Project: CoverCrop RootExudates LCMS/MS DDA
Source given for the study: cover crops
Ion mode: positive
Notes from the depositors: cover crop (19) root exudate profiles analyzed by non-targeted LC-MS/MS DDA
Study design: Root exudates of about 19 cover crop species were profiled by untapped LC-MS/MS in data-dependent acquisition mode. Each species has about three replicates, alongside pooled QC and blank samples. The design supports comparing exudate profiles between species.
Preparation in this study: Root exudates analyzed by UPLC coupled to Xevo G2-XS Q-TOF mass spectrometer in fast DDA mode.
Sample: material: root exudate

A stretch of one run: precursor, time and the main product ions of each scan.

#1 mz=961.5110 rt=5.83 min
INTENSE (> 40 %): 441.339 423.327
MODERATE (10–40 %): 442.348 442.331 635.391 599.362 815.462
FAINT (≤ 10 %): 961.522 587.396 957.196

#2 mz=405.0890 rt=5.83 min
INTENSE (> 40 %): 265.108 207.064
MODERATE (10–40 %): 207.073 149.024
FAINT (≤ 10 %): 266.112 229.049 347.073

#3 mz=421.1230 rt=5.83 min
INTENSE (> 40 %): 149.024 277.072 189.054 207.068
MODERATE (10–40 %): 247.096 247.106 207.056 248.100
FAINT (≤ 10 %): 335.111 133.026

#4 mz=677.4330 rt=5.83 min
INTENSE (> 40 %): 677.443
FAINT (≤ 10 %): 665.777 416.177 361.106 484.344 164.077 300.213 452.505 259.065 332.240

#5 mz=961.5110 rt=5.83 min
INTENSE (> 40 %): 441.339
MODERATE (10–40 %): 423.325 424.330 442.342 617.374 423.345 441.359 458.392
FAINT (≤ 10 %): 233.148 815.456

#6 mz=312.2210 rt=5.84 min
INTENSE (> 40 %): 166.125 184.136
MODERATE (10–40 %): 166.115 184.125 253.114 151.050 257.084 230.184 198.154 114.090

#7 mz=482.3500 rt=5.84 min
INTENSE (> 40 %): 114.096 367.115
MODERATE (10–40 %): 363.069 149.019 341.260 243.081 208.135 348.941 209.172 228.166

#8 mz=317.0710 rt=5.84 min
INTENSE (> 40 %): 133.032 133.022
MODERATE (10–40 %): 105.039 151.042 299.088 245.116 197.099 272.169 91.057 231.009

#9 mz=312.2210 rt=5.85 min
INTENSE (> 40 %): 151.042 227.073 257.079
MODERATE (10–40 %): 135.042 255.076 165.026 255.060 149.096 177.020 93.068

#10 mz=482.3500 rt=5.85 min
INTENSE (> 40 %): 268.116 363.071 266.110 210.014 114.091 367.130 228.168 239.186 367.117 422.126

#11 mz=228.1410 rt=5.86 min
INTENSE (> 40 %): 199.137
MODERATE (10–40 %): 213.153 184.110 200.139
FAINT (≤ 10 %): 198.129 171.103 185.118 214.155 212.141

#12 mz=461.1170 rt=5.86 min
INTENSE (> 40 %): 265.108
MODERATE (10–40 %): 207.067 149.022 215.093 157.049 287.093 247.061 149.031
FAINT (≤ 10 %): 266.112 189.057
